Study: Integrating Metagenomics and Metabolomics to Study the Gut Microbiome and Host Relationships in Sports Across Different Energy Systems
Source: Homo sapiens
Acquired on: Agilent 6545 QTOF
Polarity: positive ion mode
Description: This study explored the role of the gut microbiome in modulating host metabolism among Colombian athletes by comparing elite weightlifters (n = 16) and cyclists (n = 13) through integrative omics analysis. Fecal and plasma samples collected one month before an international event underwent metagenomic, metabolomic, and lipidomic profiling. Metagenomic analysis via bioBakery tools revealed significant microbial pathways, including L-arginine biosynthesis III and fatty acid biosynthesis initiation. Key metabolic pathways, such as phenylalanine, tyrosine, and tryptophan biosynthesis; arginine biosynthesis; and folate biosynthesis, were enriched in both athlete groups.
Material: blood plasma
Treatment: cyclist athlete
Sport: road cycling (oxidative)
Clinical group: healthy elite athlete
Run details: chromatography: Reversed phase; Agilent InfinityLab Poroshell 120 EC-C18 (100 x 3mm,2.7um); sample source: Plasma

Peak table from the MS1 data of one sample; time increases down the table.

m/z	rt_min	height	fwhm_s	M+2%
75.974	0.25	1.2e3	5	-
73.938	0.33	1.2e3	15	-
100.950	0.46	1.4e3	7	-
84.938	0.51	1.5e3	3	-
101.941	0.51	1.4e3	3	-
959.964	0.55	6.6e3	4	-
110.071	0.55	4.8e3	7	-
80.948	0.60	7.7e3	4	-
207.014	0.60	6.5e3	4	-
610.828	0.61	6.5e3	3	-
269.048	0.61	3.1e3	5	-
175.119	0.61	2.8e3	7	-
279.057	0.63	7.2e3	3	-
85.029	0.63	5.0e3	4	-
138.054	0.63	3.5e3	4	-
389.973	0.63	3.2e3	3	-
405.946	0.63	2.2e3	5	-
997.150	0.63	2.2e3	3	-
923.064	0.63	2.1e3	9	-
258.110	0.63	1.9e3	4	-
142.086	0.64	5.6e3	4	-
682.063	0.64	4.8e3	4	-
126.030	0.64	4.8e3	3	-
141.041	0.64	3.0e3	3	-
98.097	0.64	2.9e3	3	-
485.359	0.64	2.9e3	4	-
135.044	0.64	2.7e3	3	-
241.155	0.64	2.6e3	4	-
107.049	0.64	2.3e3	5	-
125.071	0.64	1.7e3	4	-
271.090	0.64	1.7e3	5	-
631.128	0.64	1.5e3	9	-
264.989	0.64	1.4e3	8	-
137.046	0.64	1.3e3	4	-
116.071	0.66	7.6e3	10	-
123.044	0.66	6.0e3	4	-
88.039	0.66	5.9e3	11	-
119.049	0.66	4.7e3	3	-
133.091	0.66	4.5e3	10	-
990.128	0.66	3.5e3	5	-
